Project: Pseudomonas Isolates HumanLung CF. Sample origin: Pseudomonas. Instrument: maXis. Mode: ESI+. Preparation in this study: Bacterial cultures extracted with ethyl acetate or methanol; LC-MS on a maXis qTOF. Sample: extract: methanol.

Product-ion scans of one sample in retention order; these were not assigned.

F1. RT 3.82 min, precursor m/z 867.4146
strong (>30%): 453.167 454.170
medium (5-30%): 311.257 452.275 455.168
weak (<5%): 453.275

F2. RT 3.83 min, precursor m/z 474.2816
strong (>30%): 162.030 164.007 311.254 431.216
medium (5-30%): 95.085 104.988 109.099 119.085 120.089 120.971 135.082 149.136 150.000 156.099 177.084 178.094 213.219 270.157 364.697 443.971 447.172 450.801

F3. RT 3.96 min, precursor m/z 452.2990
strong (>30%): 311.258 312.259 434.264
medium (5-30%): 97.075 108.093 126.127 135.124 140.067 142.027 173.019 208.930 216.058 280.261 280.313 281.272 282.262 313.263 326.238 339.893 391.223 435.268 440.148

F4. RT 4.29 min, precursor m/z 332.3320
strong (>30%): 252.271 284.298
medium (5-30%): 100.897 105.035 106.082 138.054 139.120 145.951 149.141 156.099 171.969 208.878 221.032 226.829 250.177 262.130 270.996 285.293 297.964 306.793 314.305 317.029

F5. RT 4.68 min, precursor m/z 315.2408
strong (>30%): 111.116 123.116 127.074 131.176 134.999 141.091 149.058 163.114 164.038 195.098 198.010 203.105 213.144 214.984 228.095 231.210 243.066 277.218 279.950 283.929 313.172 313.202

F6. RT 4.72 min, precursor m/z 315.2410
strong (>30%): 103.075 130.120 139.132 175.987 183.175 208.942 214.923 223.057 232.928 243.963 249.907 254.783 261.075 268.254 270.131 276.929 276.969 296.226 296.325 297.353 313.132 313.215

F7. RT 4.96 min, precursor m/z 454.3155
strong (>30%): 313.274 314.276
medium (5-30%): 216.063 282.278 393.239 436.282 437.285
weak (<5%): 198.052 315.281 394.243

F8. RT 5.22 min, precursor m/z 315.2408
strong (>30%): 123.025 129.063 170.125 170.179 184.940 201.774 204.084 220.914 224.066 233.895 251.075 252.897 257.179 273.013 280.223 286.991 313.155 313.212 313.299

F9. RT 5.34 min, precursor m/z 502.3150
strong (>30%): 459.246
medium (5-30%): 109.101 110.105 120.961 145.992 161.965 176.992 192.959 195.000 236.896 265.926 292.903 339.289 340.290 347.084 349.933 371.197 379.341 394.091 441.234 460.253 475.259

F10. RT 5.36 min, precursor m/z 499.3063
strong (>30%): 339.289 459.247
medium (5-30%): 115.040 120.975 141.867 149.134 173.025 195.003 247.284 309.143 317.944 362.922 407.240 409.017 429.755 441.237 441.765 460.250 463.521 470.271 470.832 475.209

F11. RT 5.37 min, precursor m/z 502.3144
strong (>30%): 339.291 459.245
medium (5-30%): 120.966 121.102 145.996 163.157 176.992 195.002 284.721 291.916 319.289 321.192 333.952 364.979 434.685 441.239 442.661 451.440 460.250 475.214 476.220 477.212

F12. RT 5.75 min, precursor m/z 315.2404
strong (>30%): 121.988 135.007 137.839 231.050 237.898 264.960 276.850 282.055 313.207 313.355
medium (5-30%): 129.054 205.072 209.955 218.949 254.946 295.220 306.024 313.264 313.289

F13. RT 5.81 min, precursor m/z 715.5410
strong (>30%): 577.519
medium (5-30%): 135.002 135.115 177.161 282.277 297.158 313.273 360.311 419.248 446.932 480.308 486.836 547.331 565.885 576.159 577.626 578.521 579.603 629.943 634.251 635.936 668.128

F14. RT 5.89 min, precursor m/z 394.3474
strong (>30%): 136.965 191.018 205.186 245.847 252.069 262.959 266.163 285.265 305.193 311.871 339.135 349.059 349.193 351.834 357.834 362.865 377.859 378.741 378.768 378.907 392.203 392.310

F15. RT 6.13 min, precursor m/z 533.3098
strong (>30%): 101.059 195.003 221.139 232.122 264.132 269.048 340.294 363.155 379.275 387.413 391.921 392.146 418.121 450.874 452.794 462.836 464.872 486.142 491.954 511.244 531.276 531.353

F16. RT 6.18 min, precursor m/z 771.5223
strong (>30%): 183.095 195.005 226.946 352.973 439.794 490.852 526.480 550.179 585.823 603.752 634.628 637.292 640.898 682.352 688.279 705.945 710.853 731.445 748.493 761.543 767.524 768.513

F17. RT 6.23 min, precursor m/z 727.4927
strong (>30%): 135.004 156.077 220.897 226.953 291.224 306.129 353.190 420.990 445.181 449.034 455.823 543.183 589.526 605.127 607.380 631.854 644.424 668.438 671.786 708.856 723.510 724.504

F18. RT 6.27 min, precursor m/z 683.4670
strong (>30%): 100.959 134.986 226.951 232.088 254.936 265.959 309.994 436.163 476.831 480.670 536.171 538.786 543.897 557.286 566.714 580.979 581.900 599.311 604.260 612.052 679.532 680.482

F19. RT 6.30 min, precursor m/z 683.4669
strong (>30%): 199.093 202.991 224.912 226.949 265.965 270.969 286.055 315.009 344.993 463.243 466.551 477.869 529.062 573.145 605.038 625.996 637.683 639.262 652.362 655.420 679.874 680.474

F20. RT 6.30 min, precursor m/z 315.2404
strong (>30%): 72.029 82.024 200.000 235.193 248.911 264.155 270.926 276.241 296.339 299.254 313.206 313.363

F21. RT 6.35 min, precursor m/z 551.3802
strong (>30%): 127.039 129.049 146.979 163.111 216.144 259.159 352.054 362.975 418.894 427.324 432.994 439.986 461.899 468.150 479.292 481.870 501.849 505.233 519.092 526.996 547.954 548.322

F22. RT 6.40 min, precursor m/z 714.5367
strong (>30%): 577.515
medium (5-30%): 123.120 135.113 339.289 578.521
weak (<5%): 95.082 97.098 135.004 239.237 247.241 252.205 259.262 265.256 282.282 308.297 320.710 402.002 402.277 423.840 436.271 490.971 552.514

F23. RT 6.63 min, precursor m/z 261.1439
strong (>30%): 99.120 118.028 130.066 146.054 150.180 175.062 176.064 188.068 190.878 195.877 198.139 200.930 205.126 209.247 249.866 259.074 259.107 259.160

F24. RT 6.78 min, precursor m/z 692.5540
strong (>30%): 551.501 552.501
medium (5-30%): 95.012 95.088 140.077 239.246 240.245 271.169 282.901 309.171 313.276 315.009 321.886 413.297 424.909 491.831 552.553 556.836 567.889 627.799 649.920 688.294

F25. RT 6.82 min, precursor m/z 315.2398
strong (>30%): 112.952 163.137 181.081 196.011 201.020 233.889 236.094 257.069 271.906 285.941 294.912 296.300 297.333 313.098 313.156 313.210 313.354
medium (5-30%): 135.006 149.085 232.929

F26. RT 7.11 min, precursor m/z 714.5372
strong (>30%): 577.518
medium (5-30%): 149.133 239.236 265.249 308.305 578.522 711.430
weak (<5%): 49.002 107.089 123.117 195.176 270.979 282.275 282.326 309.294 339.288 418.443 494.544 513.018 576.002 579.574 590.383

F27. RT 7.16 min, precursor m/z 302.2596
strong (>30%): 78.021 82.926 111.116 149.973 151.907 174.024 190.974 192.012 207.908 228.950 245.084 255.165 258.888 259.910 260.122 263.195 266.095 282.256 283.139 285.276 299.161

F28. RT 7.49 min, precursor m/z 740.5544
strong (>30%): 120.966 164.009 165.164 577.518 603.535 604.536 697.477 738.496
medium (5-30%): 132.987 201.178 239.240 283.279 344.875 441.235 441.398 578.512 599.497 635.821 645.804 675.488 698.467 737.493

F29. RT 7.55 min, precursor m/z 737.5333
strong (>30%): 120.963 164.010 577.521 599.499 600.495 697.470 734.569
medium (5-30%): 145.994 158.961 184.081 262.924 293.231 304.255 362.180 435.823 618.510 632.650 672.281 692.786 721.588 735.464 737.538

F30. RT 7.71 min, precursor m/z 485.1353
strong (>30%): 133.989 162.003 216.888 227.033 288.163 335.252 343.905 359.836 389.009 391.363 423.820 434.275 434.367 441.290 441.319 442.256 442.741 481.264 482.278 483.268

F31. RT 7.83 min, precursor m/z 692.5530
strong (>30%): 551.503 552.508
medium (5-30%): 95.087 109.097 125.133 137.142 155.010 187.055 231.162 239.238 282.279 283.283 288.927 311.285 313.280 315.010 436.283 454.297 553.524 562.895 603.836 675.862

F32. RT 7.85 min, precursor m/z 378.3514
strong (>30%): 52.898 133.090 149.027 154.943 162.903 192.957 195.104 195.129 203.068 210.963 227.201 232.167 236.021 265.836 308.896 309.214 334.382 337.171 338.074 368.867 374.983 376.781

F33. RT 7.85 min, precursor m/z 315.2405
strong (>30%): 133.883 158.928 208.896 222.847 231.162 268.333 275.884 287.960 296.326 297.337 307.704 313.103 313.210 313.352

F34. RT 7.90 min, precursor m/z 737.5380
strong (>30%): 164.008 577.512 578.516 599.501
medium (5-30%): 120.967 165.005 184.076 247.251 317.214 416.224 435.533 441.240 454.656 551.777 575.517 587.126 600.505 697.481 698.480 714.510 735.394 735.572

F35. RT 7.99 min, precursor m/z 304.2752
strong (>30%): 84.960 116.112 169.120 172.101 216.133 234.990 281.061

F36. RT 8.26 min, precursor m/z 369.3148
strong (>30%): 129.059 167.041 169.123 175.142 195.116 213.058 236.897 243.933 258.105 264.307 278.914 290.926 303.975 327.257 357.794 360.108 367.211 367.241 367.280 367.333

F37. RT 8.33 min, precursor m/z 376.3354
strong (>30%): 128.145 136.935 154.941 156.988 193.070 194.127 206.963 210.968 231.120 241.936 244.929 250.175 262.918 309.981 326.239 332.312 334.987 341.151 358.155 365.741 367.161 374.306

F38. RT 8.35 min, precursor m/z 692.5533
strong (>30%): 551.502 552.504
medium (5-30%): 239.238 282.283 313.275 492.879 549.481 553.508
weak (<5%): 109.104 111.118 132.987 137.128 147.999 156.095 226.953 339.316 376.978 454.285 466.900 550.764 551.600 552.909

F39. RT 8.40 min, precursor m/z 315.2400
strong (>30%): 49.922 118.931 120.163 137.105 153.111 167.072 170.091 247.911 257.127 283.186 292.359 296.336 297.193 313.211 313.356
medium (5-30%): 70.015

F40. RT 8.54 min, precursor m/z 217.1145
strong (>30%): 65.042 131.001 149.136 160.888 203.131 215.084 215.128

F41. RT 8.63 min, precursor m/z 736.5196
strong (>30%): 105.128 120.965 164.007 167.978 184.071 415.220 577.514 578.521 592.524 599.499 697.473
medium (5-30%): 205.195 226.956 239.236 256.910 265.946 362.938 365.197 430.912 468.919 579.519 592.218

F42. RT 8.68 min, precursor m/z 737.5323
strong (>30%): 120.966 164.011 184.072 577.517
medium (5-30%): 107.083 123.118 146.001 185.990 226.956 239.233 265.254 280.918 346.785 408.314 415.219 459.253 599.500 600.504 676.265 712.814 733.542 735.507

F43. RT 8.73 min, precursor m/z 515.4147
strong (>30%): 54.044 167.973 168.056 188.104 199.057 262.934 289.188 324.689 413.315 436.871 436.938 447.775 461.114 476.554 485.389 508.855
medium (5-30%): 331.877 427.828 449.816

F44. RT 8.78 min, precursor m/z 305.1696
strong (>30%): 138.183 151.006 205.891 213.012 225.917 237.108 238.913 239.085 257.095 263.134 303.113

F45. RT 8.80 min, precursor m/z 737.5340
strong (>30%): 164.009 577.517 599.500 600.503
medium (5-30%): 107.079 120.963 120.993 184.072 226.954 306.178 393.149 415.224 458.270 461.256 469.971 522.641 578.522 634.475 640.392 697.476 698.483 735.634

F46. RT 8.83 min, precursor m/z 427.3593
strong (>30%): 156.110 199.119 226.956 244.260 288.919 311.282 346.693 369.185 380.063 407.210 408.234 425.239 425.278 425.486

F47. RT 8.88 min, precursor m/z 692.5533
strong (>30%): 551.502 552.507
medium (5-30%): 239.237 282.279 313.269 549.490 553.507
weak (<5%): 165.161 226.963 307.904 322.145 362.286 368.061 385.228 392.655 393.255 407.077 553.358 560.881 635.276 690.417 690.492

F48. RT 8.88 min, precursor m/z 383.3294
strong (>30%): 144.920 195.928 214.067 224.952 239.889 263.231 265.891 278.930 295.190 309.862 313.194 314.114 317.197 321.235 325.219 330.020 338.334 360.248 374.360 380.296 381.290 381.387

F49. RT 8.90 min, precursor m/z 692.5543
strong (>30%): 551.501 552.506
medium (5-30%): 239.236 282.277 283.277 436.272 549.488 551.382 553.504 690.506
weak (<5%): 51.028 135.111 158.961 222.176 305.179 347.293 424.935 551.434 551.604 553.561 620.479 620.811

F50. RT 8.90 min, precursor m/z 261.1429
strong (>30%): 143.045 146.057 161.103 175.061 176.061 184.136 188.068 189.071 206.265 259.077 259.250

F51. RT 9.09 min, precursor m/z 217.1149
strong (>30%): 83.982

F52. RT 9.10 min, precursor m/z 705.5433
strong (>30%): 135.002 147.124 152.157 170.195 184.071 226.952 282.286 324.144 329.251 362.933 430.904 466.311 481.269 517.287 551.441 557.409 560.867 563.507 564.505 703.385
medium (5-30%): 701.570

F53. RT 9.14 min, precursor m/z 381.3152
strong (>30%): 136.930 192.957 211.973 212.991 228.981 243.865 313.198 319.227 321.310 338.350 378.800 379.211

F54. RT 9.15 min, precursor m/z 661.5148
strong (>30%): 136.003 256.901 301.139 304.117 304.256 336.927 348.284 354.280 362.935 381.292 397.889 420.873 429.295 490.259 498.021 517.088 523.485 547.161 601.444 658.539 659.378 659.525

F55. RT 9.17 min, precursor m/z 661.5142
strong (>30%): 146.105 226.947 260.999 301.134 303.084 303.157 305.173 349.920 357.222 381.301 437.242 484.820 527.158 552.311 584.001 594.288 596.390 641.500 658.375 658.503 658.549 658.631

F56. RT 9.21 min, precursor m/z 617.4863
strong (>30%): 158.966 173.002 192.918 194.152 203.920 219.153 261.147 270.980 282.895 332.283 450.090 451.154 505.928 536.370 548.879 557.893 558.250 602.751 613.319 615.370 615.489 615.563

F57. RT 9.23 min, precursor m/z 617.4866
strong (>30%): 128.921 128.952 188.161 210.164 271.265 336.923 345.076 372.860 416.756 424.825 437.200 475.239 497.355 527.258 533.343 545.630 555.785 564.062 568.892 584.386 602.981 615.343

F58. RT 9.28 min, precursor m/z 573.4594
strong (>30%): 95.082 133.081 150.086 189.082 208.957 214.970 226.953 237.218 245.069 294.937 347.074 356.906 369.356 378.916 437.187 479.930 548.370 570.304 570.542 571.233 571.305 571.409

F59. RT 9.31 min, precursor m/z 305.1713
strong (>30%): 118.942 149.025 214.958 217.897 238.907 239.088 246.925 262.141 288.160 288.754 295.949 302.135 302.720 303.104 303.129 303.172

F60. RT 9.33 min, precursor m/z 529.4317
strong (>30%): 121.061 211.067 224.031 302.727 362.919 395.741 397.068 424.161 426.956 443.261 463.274 465.216 522.918 524.830 526.184 526.298 526.418 526.463 527.240 527.308

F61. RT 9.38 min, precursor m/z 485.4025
strong (>30%): 123.008 129.987 161.106 255.093 285.135 285.912 289.100 329.836 350.385 395.096 401.122 439.228 444.994 482.252 482.829 483.274

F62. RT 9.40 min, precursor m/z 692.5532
strong (>30%): 551.502 552.505
medium (5-30%): 111.116 137.133 167.010 239.233 270.973 282.280 358.311 549.484 550.491 553.509 642.453 690.462 690.508 690.962
weak (<5%): 97.101 173.081 238.950 311.297 314.275 391.321

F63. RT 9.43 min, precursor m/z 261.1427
strong (>30%): 147.180 152.005 162.950 163.957 175.034 175.062 176.065 186.050 196.971 233.103 248.134 259.082 259.115 259.212
